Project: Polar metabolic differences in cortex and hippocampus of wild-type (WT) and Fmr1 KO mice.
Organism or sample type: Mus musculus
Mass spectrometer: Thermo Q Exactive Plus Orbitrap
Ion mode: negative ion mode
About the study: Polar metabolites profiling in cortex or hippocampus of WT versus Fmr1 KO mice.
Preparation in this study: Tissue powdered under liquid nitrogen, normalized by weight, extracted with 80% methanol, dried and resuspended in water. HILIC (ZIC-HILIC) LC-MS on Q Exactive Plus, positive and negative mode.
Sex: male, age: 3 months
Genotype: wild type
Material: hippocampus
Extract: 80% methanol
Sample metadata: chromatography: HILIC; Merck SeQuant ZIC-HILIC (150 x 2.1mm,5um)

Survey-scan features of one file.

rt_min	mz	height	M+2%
7.07	151.060	4.6e5	-
7.09	129.018	1.2e6	-
7.14	101.023	4.8e5	-
7.16	94.979	2.5e6	-
7.21	101.023	5.4e5	-
7.22	383.114	4.2e5	5
7.26	89.023	5.3e6	-
7.26	93.033	1.4e6	-
7.26	173.092	4.2e5	-
7.36	135.029	8.1e6	1
7.40	111.019	5.7e5	-
7.43	102.055	6.9e5	-
7.43	572.080	6.6e6	-
7.43	287.052	7.2e5	-
7.45	106.040	8.9e5	-
7.45	594.063	4.3e5	5
7.50	245.043	7.6e6	2
7.55	211.001	6.0e5	-
7.57	89.023	5.4e6	-
7.69	181.071	1.2e6	-
7.72	173.008	1.6e6	-
7.72	171.005	1.5e6	-
7.74	89.023	6.1e6	-
7.79	378.097	1.2e6	-
7.79	664.118	1.2e6	-
7.79	360.087	5.9e5	-
7.81	99.007	1.6e6	-
7.81	197.807	1.1e6	-
7.81	290.088	7.7e5	-
7.81	217.048	7.2e5	-
7.81	87.007	6.8e5	-
7.81	199.804	5.4e5	-
7.86	145.013	6.3e5	-
7.86	85.028	5.2e5	-
7.89	88.039	3.3e6	-
7.89	191.019	1.4e6	-
7.89	71.012	4.0e5	-
7.89	308.099	1.3e7	2
7.91	99.007	2.0e6	-
7.91	275.054	1.3e6	-
7.91	87.007	9.1e5	-
7.91	226.996	1.4e7	36
7.91	270.946	4.0e5	-
7.91	272.944	3.7e5	-
7.93	173.008	3.5e6	2
7.93	129.018	1.7e6	-
7.93	111.007	1.2e6	-
7.93	112.987	4.6e5	-
7.93	96.968	3.6e5	-
7.94	277.051	4.2e5	-
7.96	655.162	7.9e5	8
7.96	228.009	4.7e5	-
7.98	94.979	1.7e6	-
7.98	118.050	1.4e6	-
7.98	87.007	8.8e5	-
7.98	263.071	6.1e5	-
7.98	766.109	4.6e5	-
7.99	256.095	1.7e6	-
7.99	226.012	1.3e6	-
7.99	382.550	6.0e5	-
8.00	89.023	8.8e6	-
8.00	173.008	3.2e6	-
8.00	292.072	2.2e6	2
8.00	318.096	1.9e6	-
8.00	197.021	1.4e6	-
8.00	112.050	6.2e5	-
8.03	88.039	2.9e7	-
8.03	171.005	5.7e6	-
8.03	78.958	7.0e5	-
8.03	242.080	3.9e6	-
8.03	693.119	2.5e6	6
8.03	603.159	1.3e6	6
8.03	294.069	7.1e5	-
8.05	154.061	1.1e6	-
8.05	195.810	8.6e5	-
8.05	162.838	6.9e5	-
8.05	160.841	6.6e5	-
8.08	346.056	6.1e7	2
8.08	210.982	7.8e5	-
8.08	202.071	7.2e5	-
8.08	424.033	6.4e5	-
8.08	134.046	3.5e5	-
8.08	540.054	1.8e6	5
8.10	166.038	7.9e5	-
8.10	187.097	3.8e5	-
8.12	208.985	2.3e6	-
8.12	76.969	7.3e5	-
8.12	127.050	5.6e5	-
8.13	387.165	4.0e6	3
8.15	142.997	5.9e6	-
8.17	88.039	5.5e7	-
8.17	165.039	9.5e5	-
8.19	130.061	1.8e7	-
8.19	106.040	6.7e5	-
8.20	283.114	6.9e5	-
8.20	261.132	5.4e5	-
8.24	88.039	5.2e7	-
8.24	662.102	1.1e6	-
8.24	147.029	6.1e5	-
8.24	793.173	4.6e5	-
8.26	218.066	1.1e6	-
8.26	129.018	1.0e6	-
8.26	87.007	5.1e5	-
8.26	181.028	4.3e5	-
8.27	298.113	3.6e5	-
8.29	112.050	4.3e6	-
8.29	139.983	3.8e5	-
8.29	319.078	7.1e5	7
8.29	257.078	3.8e5	-
8.31	195.050	2.1e6	-
8.31	337.089	3.5e5	-
8.34	145.061	6.6e7	1
8.34	188.056	8.5e6	1
8.34	127.050	7.2e6	1
8.34	128.034	4.6e6	-
8.34	146.064	3.8e6	-
8.34	79.956	2.7e6	-
8.34	87.007	8.5e5	-
8.34	231.062	8.5e5	-
8.34	147.029	6.3e5	-
8.34	109.039	6.0e5	-
8.34	146.058	5.0e5	-
8.34	333.050	7.3e5	6
8.36	261.073	4.0e5	-
8.36	144.066	3.8e5	-
8.36	471.070	3.7e6	3
8.38	161.044	2.1e6	-
8.38	124.001	7.8e5	-
8.38	167.043	3.6e5	-
8.41	131.045	3.9e5	-
8.43	124.001	1.2e6	-
8.43	149.985	8.3e5	-
8.43	124.020	6.2e5	-
8.43	375.037	4.1e5	-
8.43	121.028	3.9e5	-
8.45	79.956	7.5e6	-
8.45	94.979	2.2e6	-
8.45	124.002	1.3e6	-
8.48	146.045	1.1e6	-
8.48	175.015	7.6e5	-
8.48	175.012	3.6e5	-
8.50	359.043	1.2e7	3
8.50	87.007	4.5e6	-
8.50	358.046	3.2e6	-
8.50	112.050	2.2e6	-
8.50	351.057	1.1e6	-
8.50	106.980	6.2e5	-
8.50	93.972	5.4e5	-
8.50	81.952	4.2e5	-
8.52	124.006	2.4e8	5
8.52	175.024	1.8e8	1
8.52	249.022	8.8e6	-
8.52	125.009	5.3e6	-
8.52	499.052	2.8e6	17
8.52	93.033	1.4e6	-
8.52	624.066	9.6e5	23
8.52	251.018	8.4e5	-
8.53	374.037	6.1e5	-
8.55	115.002	8.3e6	1
8.55	300.040	4.5e6	-
8.55	102.055	2.8e6	-
8.55	125.006	1.8e6	-
8.55	174.016	1.0e6	-
8.55	113.023	4.7e5	-
8.55	749.082	4.0e5	-
8.57	128.034	3.9e6	-
8.57	78.958	1.2e6	-
8.57	149.986	1.0e6	-
8.57	125.003	9.9e5	-
8.57	76.969	8.4e5	-
8.57	271.004	8.1e5	-
8.57	124.012	6.7e5	-
8.57	71.012	4.7e5	-
8.57	123.962	4.2e5	-
8.57	175.036	4.2e5	-
8.59	89.023	7.9e6	-
8.62	88.039	4.5e6	-
8.62	156.029	2.0e6	-
8.62	350.073	1.3e6	-
8.62	431.091	7.2e6	-
8.64	112.039	1.1e6	-
8.64	174.031	1.0e6	-
8.66	152.534	6.0e5	-
8.69	78.958	2.7e6	-
8.69	225.099	1.0e6	-
8.69	110.984	8.5e5	-
8.69	433.086	5.9e5	-
8.71	112.039	1.9e6	-
8.71	308.072	1.9e6	1
8.71	174.031	1.6e6	-
8.74	88.039	7.5e6	-
8.74	157.122	1.5e6	-
8.74	244.059	6.0e5	-
8.74	174.025	4.2e5	-
8.74	174.113	3.8e5	-
8.74	288.066	3.8e5	-
8.74	272.089	1.2e6	-
8.76	306.077	4.5e7	2
8.76	134.046	6.4e5	-
8.76	146.038	4.5e5	-
8.78	174.046	2.1e6	-
8.81	102.055	1.2e7	-
8.81	112.039	2.6e6	-
8.81	74.023	5.6e5	-
8.83	78.958	2.7e6	-
8.83	110.984	1.3e6	-
8.83	174.063	7.4e5	-
8.83	215.051	3.6e5	-
8.85	128.034	1.4e7	1
8.85	182.058	1.4e6	-
8.85	174.027	8.6e5	-
8.85	148.049	7.5e5	-
8.88	146.045	8.3e7	-
8.88	214.048	7.2e6	-
8.88	156.029	4.9e6	-
8.88	96.968	1.9e6	-
8.90	174.040	4.0e8	-
8.90	130.050	3.0e7	1
8.90	114.018	8.3e6	-
8.90	104.034	1.0e6	-
8.92	147.048	4.6e6	-
8.92	112.039	2.8e6	-
8.92	71.012	4.9e5	-
8.95	88.039	1.2e7	-
8.95	176.044	4.0e6	-
8.95	175.037	1.6e6	-
8.95	174.050	1.1e6	-
8.95	168.027	5.8e5	-
8.97	558.065	9.2e6	5
8.99	112.039	2.7e6	-
8.99	78.958	1.9e6	-
8.99	174.017	9.4e5	-
8.99	300.049	4.3e5	8
9.04	78.958	1.6e6	-
9.06	239.115	3.0e6	-
9.06	160.060	4.2e5	-
9.09	426.022	1.3e7	-
9.11	132.029	3.1e7	1
9.11	171.006	4.5e6	2
9.11	229.011	3.2e6	-
9.11	78.958	1.6e6	-
9.11	211.001	4.3e5	-
9.11	73.028	3.7e5	-
9.14	88.039	6.6e6	-
9.14	135.029	1.9e6	-
9.14	445.052	3.6e5	-
9.16	428.026	1.2e6	-
9.16	106.040	4.9e5	-
9.16	174.033	4.0e5	-
9.16	606.075	1.0e7	5
9.16	487.100	9.1e5	-
9.18	341.004	3.6e5	-
9.19	273.038	9.5e6	-
9.21	96.968	2.3e6	-
9.21	302.533	4.1e5	-
9.23	323.028	5.6e6	-
9.23	613.140	1.1e6	6
9.23	597.074	6.6e5	5
9.25	443.036	1.1e6	-
9.28	493.027	1.2e6	-
9.33	117.018	7.2e6	1
9.33	147.029	6.1e6	1
9.33	78.958	3.0e6	-
9.33	168.990	2.3e6	-
9.33	129.018	2.0e6	-
9.33	73.028	9.1e5	-
9.37	96.968	3.4e6	-
9.37	76.969	8.3e5	-
9.37	106.040	5.7e5	-
9.40	89.023	5.6e6	-
9.40	93.033	1.4e6	-
9.40	101.023	3.6e5	-
9.42	338.989	1.3e6	3
9.43	361.018	4.1e5	4
9.45	96.968	1.0e7	-
9.45	135.029	2.8e6	-
9.45	191.019	7.5e5	-
9.47	347.040	3.9e6	-
9.47	399.010	5.3e5	4
9.47	207.014	4.9e5	-
9.50	78.958	1.7e7	-
9.54	140.011	1.1e7	1
9.55	445.017	7.0e5	-
9.57	229.011	3.2e6	2
9.59	237.988	1.9e6	-
9.59	219.978	4.4e5	-
9.62	175.024	1.3e6	-
9.62	128.034	6.8e5	-
9.62	326.989	6.8e5	-
9.62	106.040	6.1e5	-
9.62	239.034	4.8e5	-
9.62	132.029	4.5e5	-
9.62	143.107	3.7e5	-
9.64	115.002	1.3e6	-
9.66	96.965	4.8e5	-
9.67	322.044	7.9e5	-
9.69	78.958	4.3e7	1
9.69	76.969	6.7e5	-
9.69	292.924	1.8e6	-
9.71	96.968	6.5e7	1
9.71	176.935	2.8e7	-
9.71	106.040	6.8e5	-
9.74	194.946	2.8e7	2
9.74	158.924	3.0e6	-
9.74	93.033	1.4e6	-
9.74	178.939	4.4e5	-
9.74	314.905	3.9e5	-
9.76	89.023	6.4e6	-
9.76	414.846	5.4e6	3
9.76	512.823	1.8e6	5
9.76	216.928	5.2e5	-
9.76	316.869	3.9e5	-
9.78	78.958	4.3e7	-
9.78	96.972	4.5e5	-
9.81	115.002	5.9e6	-
9.81	94.979	1.7e6	-
9.83	102.055	9.3e5	-
9.83	221.060	6.6e5	6
9.88	133.013	5.0e7	-
9.88	115.002	6.8e6	-
9.88	76.969	7.1e5	-
9.88	333.059	4.8e5	-
9.90	445.053	3.0e6	3
9.91	238.977	4.6e5	-
9.93	275.022	1.1e6	2
9.93	135.017	5.4e5	-
9.93	87.007	4.2e5	-
9.93	133.018	3.7e5	-
9.95	89.023	5.4e6	-
9.95	505.988	3.8e6	4
9.95	199.001	4.9e5	-
9.97	94.979	1.8e6	-
9.97	161.045	1.7e6	-
9.97	334.880	1.2e6	-
9.97	266.968	8.2e5	-
9.97	527.957	4.8e5	-
10.00	93.033	1.3e6	-
10.00	289.033	8.2e5	4
10.00	76.969	6.9e5	-
10.00	128.034	6.1e5	-
10.00	320.067	4.0e5	-
10.02	96.968	1.8e7	-
10.02	321.063	1.4e6	-
10.02	319.044	6.8e5	-
10.03	402.995	3.0e6	-
10.03	560.141	2.4e6	5
10.03	254.913	1.9e6	-
10.03	236.902	1.8e6	-
10.03	535.037	8.5e5	-
10.05	565.048	2.1e7	5
10.05	179.055	2.0e7	-
10.05	102.055	7.4e5	-
10.05	87.007	5.4e5	-
10.07	78.958	9.2e6	-
10.07	161.045	1.9e6	-
10.07	174.946	1.3e6	-
10.07	277.033	1.2e6	-
10.09	94.979	1.9e6	-
10.09	473.081	1.4e6	-
10.12	128.034	1.3e6	-
10.12	106.040	5.4e5	-
10.12	395.064	1.2e6	-
10.15	303.083	2.7e7	2
10.15	285.073	1.6e7	2
10.15	401.060	5.6e6	3
10.15	443.016	7.7e5	-
10.16	135.029	7.5e6	-
10.16	207.014	1.0e6	-
10.16	102.055	9.0e5	-
10.16	146.045	6.3e5	-
10.16	96.008	4.2e5	-
10.19	184.985	7.5e6	2
10.26	362.051	1.0e7	2
10.28	180.521	3.6e5	-
10.31	146.045	5.5e5	-
10.33	93.033	1.4e6	-
10.33	370.978	4.7e5	-
10.33	96.008	3.6e5	-
10.36	130.032	3.6e5	-
10.38	128.034	1.1e6	-
10.38	489.076	5.6e6	-
10.38	563.113	1.2e6	-
10.38	607.175	4.4e5	-
10.45	205.035	1.6e6	-
10.45	275.089	3.8e5	-
10.48	78.958	2.4e6	-
10.50	89.023	4.0e6	-
10.50	174.040	1.5e6	-
10.50	175.024	5.4e5	-
10.53	241.012	4.7e5	-
10.57	471.066	6.3e5	-
10.58	289.068	6.5e5	-
10.58	271.057	5.5e5	-
10.60	128.034	4.8e5	-
10.60	115.075	3.6e5	-
10.62	78.958	2.6e6	-
10.65	259.022	4.4e6	-
10.69	353.004	1.1e6	3
10.72	106.040	7.6e5	-
10.77	78.958	2.8e6	-
